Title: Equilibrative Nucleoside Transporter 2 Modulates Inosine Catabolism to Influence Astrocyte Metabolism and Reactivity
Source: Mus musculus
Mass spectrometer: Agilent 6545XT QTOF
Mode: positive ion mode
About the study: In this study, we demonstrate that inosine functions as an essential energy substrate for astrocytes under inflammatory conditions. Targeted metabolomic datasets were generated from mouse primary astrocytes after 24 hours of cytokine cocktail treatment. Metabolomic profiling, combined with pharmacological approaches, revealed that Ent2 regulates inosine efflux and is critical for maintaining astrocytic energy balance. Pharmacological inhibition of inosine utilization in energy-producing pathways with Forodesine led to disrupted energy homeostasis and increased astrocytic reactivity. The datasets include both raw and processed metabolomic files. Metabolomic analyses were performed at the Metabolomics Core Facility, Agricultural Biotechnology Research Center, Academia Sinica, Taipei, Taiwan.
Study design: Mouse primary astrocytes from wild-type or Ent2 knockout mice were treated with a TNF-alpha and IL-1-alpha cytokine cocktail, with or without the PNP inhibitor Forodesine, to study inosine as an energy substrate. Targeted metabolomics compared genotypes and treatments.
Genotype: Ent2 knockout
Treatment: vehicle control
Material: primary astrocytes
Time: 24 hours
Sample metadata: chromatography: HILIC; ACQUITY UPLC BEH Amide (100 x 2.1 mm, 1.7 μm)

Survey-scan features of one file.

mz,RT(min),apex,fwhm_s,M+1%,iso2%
180.138,1.27,3.4e2,4,-,-
178.873,1.27,3.1e2,3,-,-
209.117,1.27,3.1e2,5,-,-
86.970,1.27,3.0e2,3,-,-
154.123,1.27,1.2e3,4,-,-
170.117,1.27,1.1e3,4,-,-
99.044,1.27,1.0e3,23,-,-
102.091,1.27,9.7e2,5,-,-
212.143,1.27,9.3e2,5,-,-
155.107,1.27,6.2e2,10,-,-
182.153,1.27,5.6e2,4,-,-
191.154,1.27,5.3e2,2,-,-
161.107,1.27,4.9e2,3,-,-
208.169,1.27,4.5e2,5,-,-
166.122,1.27,4.3e2,3,-,-
90.091,1.27,3.8e2,4,-,-
205.133,1.27,3.8e2,4,-,-
69.070,1.27,3.6e2,4,-,-
240.195,1.27,3.6e2,3,-,-
128.107,1.28,1.2e3,2,-,-
198.148,1.28,1.2e3,3,-,-
100.075,1.28,1.1e3,4,-,-
95.086,1.28,1.1e3,20,-,-
141.091,1.28,7.0e2,9,-,-
140.107,1.28,6.7e2,4,-,-
55.054,1.28,6.1e2,15,-,-
181.123,1.28,5.9e2,10,-,-
109.076,1.28,5.6e2,24,-,-
93.070,1.28,5.3e2,58,-,-
96.081,1.28,4.9e2,5,-,-
168.103,1.28,4.9e2,3,-,-
168.138,1.28,4.8e2,4,-,-
236.164,1.28,3.7e2,3,-,-
131.070,1.28,3.6e2,2,-,-
210.149,1.28,2.9e2,2,-,-
228.117,1.29,1.4e3,2,-,-
91.054,1.29,1.3e3,5,-,-
131.082,1.29,1.2e3,2,-,-
95.060,1.29,1.1e3,3,-,-
249.135,1.29,9.7e2,3,-,-
309.156,1.29,8.5e2,2,-,-
265.130,1.29,7.3e2,2,-,-
189.999,1.29,6.6e2,2,-,-
112.076,1.29,6.3e2,7,-,-
94.065,1.29,5.1e2,6,-,-
211.133,1.29,5.0e2,19,-,-
251.127,1.29,3.2e2,5,-,-
154.086,1.29,3.1e2,4,-,-
234.185,1.29,3.0e2,4,-,-
115.087,1.30,1.4e3,1,-,-
285.227,1.30,1.4e3,1,-,-
299.207,1.30,1.3e3,2,-,-
168.065,1.30,1.3e3,2,-,-
544.338,1.30,1.2e3,2,-,-
530.321,1.30,1.2e3,2,-,-
98.060,1.30,1.2e3,3,-,-
114.055,1.30,1.1e3,3,-,-
169.133,1.30,1.0e3,2,-,-
100.112,1.30,1.0e3,2,-,-
560.325,1.30,9.5e2,2,-,-
60.056,1.30,9.2e2,2,-,-
255.954,1.30,9.2e2,1,-,-
604.352,1.30,8.4e2,2,-,-
98.006,1.30,8.4e2,3,-,-
100.952,1.30,8.1e2,5,-,-
310.221,1.30,7.8e2,3,-,-
78.034,1.30,7.7e2,3,-,-
56.049,1.30,7.7e2,2,-,-
385.986,1.30,7.0e2,2,-,-
96.044,1.30,6.8e2,3,-,-
418.246,1.30,6.7e2,2,-,-
171.987,1.30,6.6e2,6,-,-
127.086,1.30,5.8e2,2,-,-
163.042,1.31,1.3e3,2,-,-
171.149,1.31,1.2e3,2,-,-
75.027,1.31,9.8e2,2,-,-
173.078,1.31,8.8e2,3,-,-
299.985,1.31,8.7e2,3,-,-
272.975,1.31,6.0e2,4,-,-
307.267,1.31,4.0e2,2,-,-
87.044,1.31,3.6e2,11,-,-
453.342,1.32,9.3e2,2,-,-
75.001,1.32,8.9e2,2,-,-
444.117,1.32,7.4e2,2,-,-
182.190,1.32,7.2e2,3,-,-
109.064,1.32,6.7e2,14,-,-
138.938,1.32,6.5e2,2,-,-
636.396,1.32,5.2e2,2,-,-
658.409,1.32,5.1e2,2,-,-
570.355,1.32,4.7e2,2,-,-
199.054,1.32,1.2e3,2,-,-
168.011,1.32,8.1e2,2,-,-
592.370,1.32,5.9e2,2,-,-
250.989,1.32,5.9e2,4,-,-
614.383,1.32,5.7e2,2,-,-
285.097,1.33,9.2e2,4,-,-
201.102,1.34,1.3e3,23,-,-
282.191,1.34,8.7e2,4,-,-
267.146,1.34,7.0e2,4,-,-
214.154,1.34,6.7e2,7,-,-
253.201,1.34,6.6e2,5,-,-
316.284,1.34,4.8e2,2,-,-
143.117,1.34,3.4e2,5,-,-
222.114,1.35,5.3e2,21,-,-
146.081,1.37,7.4e2,7,-,-
584.355,1.37,6.5e2,3,59,-
650.393,1.37,6.4e2,5,-,-
628.381,1.37,5.7e2,4,62,-
562.342,1.37,5.2e2,4,-,-
223.977,1.37,4.4e2,9,-,-
132.065,1.37,7.2e2,6,-,-
606.368,1.37,7.1e2,3,-,-
672.406,1.37,5.3e2,5,-,-
114.092,1.37,4.8e2,17,-,-
199.191,1.37,4.5e2,7,-,-
694.420,1.37,4.3e2,3,65,-
206.101,1.38,1.3e3,5,-,-
198.185,1.38,1.1e3,3,-,-
160.901,1.38,8.9e2,8,-,-
208.170,1.38,7.4e2,3,-,-
227.164,1.38,7.3e2,3,-,-
540.329,1.38,4.5e2,4,-,-
716.432,1.38,3.1e2,2,-,-
239.127,1.38,2.8e2,5,-,-
650.895,1.39,4.4e2,4,-,-
96.080,1.39,3.9e2,11,-,-
209.154,1.39,3.4e2,4,-,-
144.065,1.40,7.3e2,8,-,-
155.070,1.42,5.2e2,20,-,-
269.058,1.42,3.9e2,4,-,-
193.121,1.42,3.2e2,8,-,-
277.162,1.43,7.9e2,5,-,-
183.102,1.43,6.1e2,23,-,-
191.070,1.43,3.9e2,3,-,-
184.043,1.43,3.7e2,2,-,-
74.060,1.44,1.3e3,7,-,-
113.071,1.44,7.9e2,7,-,-
288.216,1.44,6.7e2,3,-,-
271.074,1.44,6.0e2,4,-,-
447.343,1.44,3.1e2,8,-,-
86.060,1.45,1.3e3,37,-,-
355.040,1.45,4.7e2,2,-,-
102.011,1.45,4.1e2,3,-,-
128.070,1.46,8.8e2,15,-,-
113.060,1.46,7.0e2,28,-,-
461.133,1.46,6.9e2,5,-,-
369.260,1.46,5.5e2,13,-,-
211.119,1.46,4.1e2,4,-,-
96.044,1.46,3.2e2,8,-,-
165.091,1.46,2.8e2,5,-,-
289.012,1.47,5.8e2,3,-,-
134.081,1.47,5.0e2,9,-,-
391.283,1.47,4.1e2,24,-,-
252.157,1.47,3.5e2,4,-,-
269.196,1.47,1.2e3,6,-,-
212.165,1.47,7.7e2,4,-,-
226.928,1.47,6.5e2,4,-,-
54.034,1.47,5.3e2,4,-,-
94.065,1.47,3.0e2,9,-,-
352.948,1.48,3.7e2,2,-,-
253.142,1.48,3.0e2,4,-,-
104.071,1.49,1.3e3,13,-,-
336.974,1.49,1.1e3,4,-,-
263.012,1.49,9.0e2,7,-,-
195.138,1.49,4.2e2,33,-,-
425.362,1.49,4.1e2,15,-,-
209.989,1.50,5.5e2,6,-,-
95.060,1.50,4.6e2,16,-,-
278.984,1.50,2.8e2,4,-,-
467.245,1.51,7.5e2,5,-,-
525.016,1.51,4.5e2,4,-,-
308.139,1.51,4.1e2,3,-,-
562.972,1.51,3.7e2,4,-,-
288.289,1.51,3.3e2,6,-,-
70.066,1.51,2.9e2,3,-,-
88.076,1.51,2.7e2,4,-,-
111.044,1.52,5.9e2,14,-,-
265.030,1.52,4.2e2,5,-,-
195.122,1.52,3.8e2,5,-,-
100.040,1.52,7.0e2,8,-,-
546.998,1.52,4.1e2,4,-,-
302.966,1.52,3.0e2,4,-,-
421.328,1.53,5.0e2,24,-,-
306.976,1.54,5.1e2,8,-,-
129.023,1.55,5.3e2,9,-,-
165.999,1.55,4.9e2,6,-,-
322.950,1.55,4.3e2,6,-,-
199.192,1.55,3.3e2,12,-,-
363.161,1.55,2.9e2,3,-,-
150.112,1.57,1.2e3,10,-,-
117.023,1.57,4.3e2,7,-,-
98.060,1.59,4.4e2,10,-,-
155.070,1.59,2.7e2,3,-,-
113.115,1.60,3.8e2,14,-,-
204.226,1.61,9.9e2,27,-,-
198.149,1.61,4.8e2,6,-,-
149.082,1.61,4.5e2,7,-,-
112.095,1.61,3.6e2,3,-,-
288.288,1.62,3.6e2,14,-,-
142.122,1.62,3.6e2,17,-,-
110.059,1.63,4.0e2,12,-,-
80.050,1.64,1.3e3,9,-,-
181.123,1.64,3.4e2,16,-,-
126.074,1.67,1.0e3,10,-,-
168.065,1.67,8.9e2,11,-,-
112.076,1.67,3.0e2,5,-,-
262.980,1.67,2.8e2,9,-,-
94.065,1.67,3.3e2,8,-,-
151.059,1.67,3.2e2,4,-,-
130.086,1.68,5.9e2,21,-,-
82.040,1.68,3.9e2,9,-,-
526.337,1.68,2.8e2,2,-,-
200.037,1.70,8.1e2,11,-,-
157.086,1.70,3.6e2,16,-,-
70.065,1.71,4.9e2,20,-,-
261.188,1.71,4.2e2,8,-,-
169.133,1.71,2.5e2,3,-,-
250.891,1.72,3.7e2,14,-,-
178.134,1.72,1.0e3,7,-,-
85.910,1.73,3.3e2,31,-,-
117.110,1.76,3.7e2,11,-,-
197.103,1.77,1.0e3,6,-,-
96.080,1.77,4.3e2,6,-,-
157.169,1.77,4.3e2,34,-,-
105.954,1.78,5.4e2,12,-,-
132.102,1.78,3.1e2,5,-,-
199.191,1.78,2.9e2,6,-,-
223.976,1.79,6.7e2,15,-,-
248.063,1.79,5.4e2,7,-,-
317.200,1.79,4.8e2,2,-,-
227.125,1.79,4.3e2,5,-,-
103.955,1.80,1.1e3,15,-,-
372.077,1.80,3.4e2,6,-,-
211.134,1.80,3.3e2,8,-,-
466.220,1.81,4.3e2,5,-,-
339.140,1.82,9.7e2,7,-,-
85.065,1.82,4.0e2,14,-,-
141.091,1.82,4.0e2,17,-,-
208.071,1.82,2.6e2,8,-,-
110.096,1.82,7.1e2,9,-,-
124.076,1.82,4.6e2,5,-,-
241.003,1.82,3.1e2,8,-,-
235.020,1.82,2.9e2,5,-,-
152.070,1.83,7.1e2,11,-,-
122.096,1.83,3.9e2,14,-,-
198.196,1.84,5.4e2,7,-,-
156.139,1.84,4.9e2,8,-,-
222.112,1.84,4.3e2,5,-,-
153.138,1.84,3.8e2,7,-,-
95.060,1.84,3.1e2,7,-,-
86.071,1.85,6.8e2,9,-,-
247.074,1.85,5.4e2,12,-,-
196.143,1.85,5.4e2,6,-,-
153.091,1.85,4.7e2,20,-,-
195.122,1.85,4.4e2,8,-,-
251.981,1.85,3.8e2,12,-,-
155.108,1.85,3.8e2,12,-,-
175.001,1.86,8.3e2,5,-,-
189.073,1.86,4.6e2,2,-,-
79.054,1.86,4.4e2,14,-,-
290.122,1.86,3.5e2,5,-,-
93.044,1.87,7.0e2,10,-,-
55.054,1.87,5.1e2,14,-,-
83.085,1.87,4.7e2,4,-,-
85.028,1.87,4.6e2,15,-,-
95.024,1.87,4.3e2,9,-,-
299.015,1.87,3.4e2,3,-,-
376.183,1.87,8.1e2,4,-,-
80.948,1.87,7.3e2,3,-,-
96.922,1.87,6.3e2,2,-,-
155.070,1.87,5.3e2,15,-,-
100.112,1.87,4.9e2,3,-,-
253.061,1.87,4.8e2,2,-,-
118.122,1.87,3.5e2,5,-,-
272.185,1.88,1.4e3,5,-,-
352.044,1.88,6.6e2,3,-,-
82.040,1.88,5.6e2,3,-,-
185.165,1.88,5.3e2,3,-,-
240.101,1.88,5.1e2,5,-,-
207.025,1.88,4.5e2,2,-,-
225.131,1.88,3.8e2,3,-,-
193.994,1.88,3.6e2,2,-,-
158.028,1.88,3.5e2,6,-,-
85.910,1.88,3.3e2,2,-,-
114.893,1.88,3.0e2,2,-,-
127.073,1.89,1.3e3,4,-,-
239.015,1.89,9.8e2,9,-,-
213.068,1.89,9.5e2,3,-,-
120.019,1.89,9.1e2,3,-,-
112.895,1.89,7.6e2,3,-,-
399.346,1.89,7.5e2,15,-,-
183.996,1.89,7.1e2,2,-,-
181.999,1.89,6.7e2,4,-,-
129.102,1.89,5.5e2,5,-,-
391.284,1.89,4.2e2,19,-,-
425.362,1.89,4.0e2,18,-,-
713.064,1.90,1.0e3,4,-,-
149.023,1.90,8.8e2,4,-,-
118.065,1.90,8.0e2,2,-,-
141.010,1.90,7.5e2,2,-,-
165.009,1.90,6.2e2,2,-,-
183.021,1.90,6.2e2,2,-,-
225.035,1.90,5.8e2,3,-,-
497.059,1.90,5.5e2,5,-,-
244.011,1.90,4.7e2,4,-,-
442.058,1.90,4.1e2,2,-,-
446.052,1.91,1.2e3,4,-,-
711.066,1.91,9.1e2,4,-,-
448.049,1.91,7.8e2,4,-,-
715.061,1.91,7.7e2,4,-,-
499.056,1.91,7.5e2,5,-,-
501.053,1.91,5.8e2,4,-,-
717.058,1.91,4.6e2,2,-,-
395.047,1.91,4.0e2,5,-,-
389.055,1.91,3.5e2,4,-,-
391.052,1.92,1.0e3,6,-,-
444.055,1.92,9.4e2,4,-,-
552.058,1.92,4.4e2,7,-,-
1192.087,1.92,4.4e2,12,-,-
339.048,1.92,3.5e2,4,-,-
393.050,1.94,9.9e2,6,-,-
336.052,1.95,1.1e3,15,-,-
1194.085,1.95,5.2e2,12,-,-
553.056,1.95,3.9e2,9,-,-
73.034,1.97,3.5e2,14,-,-
1198.079,2.01,2.9e2,10,-,-
1196.081,2.02,4.7e2,13,-,-
1190.090,2.03,2.6e2,10,-,-
90.060,2.07,1.1e3,14,-,-
124.041,2.07,8.2e2,16,-,-
126.037,2.07,5.7e2,14,-,-
230.046,2.08,1.4e3,14,-,-
143.063,2.08,1.1e3,11,-,-
194.070,2.08,6.5e2,11,-,-
141.067,2.09,1.2e3,15,-,-
234.040,2.09,8.4e2,13,-,-
196.067,2.09,7.5e2,14,-,-
107.087,2.10,9.1e2,17,-,-
246.170,2.10,8.3e2,4,-,-
342.043,2.10,6.9e2,15,-,-
289.040,2.10,6.0e2,14,-,-
150.022,2.11,1.1e3,3,-,-
71.037,2.11,1.1e3,15,-,-
199.970,2.11,5.3e2,5,-,-
290.002,2.12,7.4e2,5,-,-
110.045,2.12,7.1e2,6,-,-
291.998,2.12,5.7e2,5,-,-
197.973,2.12,5.4e2,6,-,-
185.993,2.12,5.3e2,4,-,-
233.004,2.12,4.9e2,3,-,-
235.002,2.12,4.5e2,4,-,-
93.019,2.12,4.5e2,5,-,-
95.024,2.12,4.5e2,4,-,-
126.020,2.12,3.8e2,5,-,-
82.914,2.12,3.6e2,5,-,-
345.002,2.13,8.3e2,3,-,-
343.005,2.13,8.1e2,5,-,-
119.035,2.13,7.0e2,6,-,-
236.999,2.13,5.7e2,4,-,-
244.153,2.13,4.7e2,8,-,-
358.978,2.13,4.4e2,5,-,-
341.007,2.13,4.1e2,5,-,-
149.024,2.14,1.4e3,10,-,-
186.953,2.14,5.4e2,5,-,-
153.091,2.14,5.3e2,43,-,-
314.092,2.14,5.3e2,5,-,-
199.983,2.14,5.2e2,19,-,-
425.362,2.14,5.0e2,27,-,-
94.040,2.14,4.4e2,10,-,-
288.005,2.14,4.2e2,5,-,-
346.999,2.14,3.2e2,2,-,-
80.948,2.15,8.6e2,15,-,-
96.922,2.15,7.6e2,13,-,-
111.044,2.15,6.1e2,22,-,-
78.984,2.15,5.9e2,7,-,-
141.091,2.15,5.2e2,5,-,-
226.107,2.15,3.9e2,5,-,-
198.122,2.15,3.4e2,2,-,-
347.960,2.15,3.4e2,4,-,-
98.919,2.15,3.0e2,6,-,-
399.346,2.16,7.7e2,22,-,-
109.101,2.16,7.6e2,20,-,-
121.101,2.16,6.7e2,41,-,-
188.951,2.16,5.0e2,5,-,-
204.925,2.16,4.4e2,4,-,-
202.927,2.16,4.2e2,4,-,-
155.107,2.16,3.7e2,4,-,-
83.050,2.16,3.2e2,4,-,-
137.097,2.17,6.1e2,27,-,-
313.095,2.17,3.6e2,3,-,-
229.155,2.17,3.5e2,4,-,-
427.377,2.17,5.9e2,20,-,-
615.402,2.17,5.8e2,6,-,-
85.028,2.18,1.4e3,9,-,-
183.077,2.18,8.9e2,6,-,-
109.064,2.18,6.3e2,6,-,-
57.034,2.18,5.1e2,7,-,-
144.011,2.18,4.7e2,4,-,-
121.064,2.18,3.8e2,13,-,-
315.111,2.19,1.0e3,5,-,-
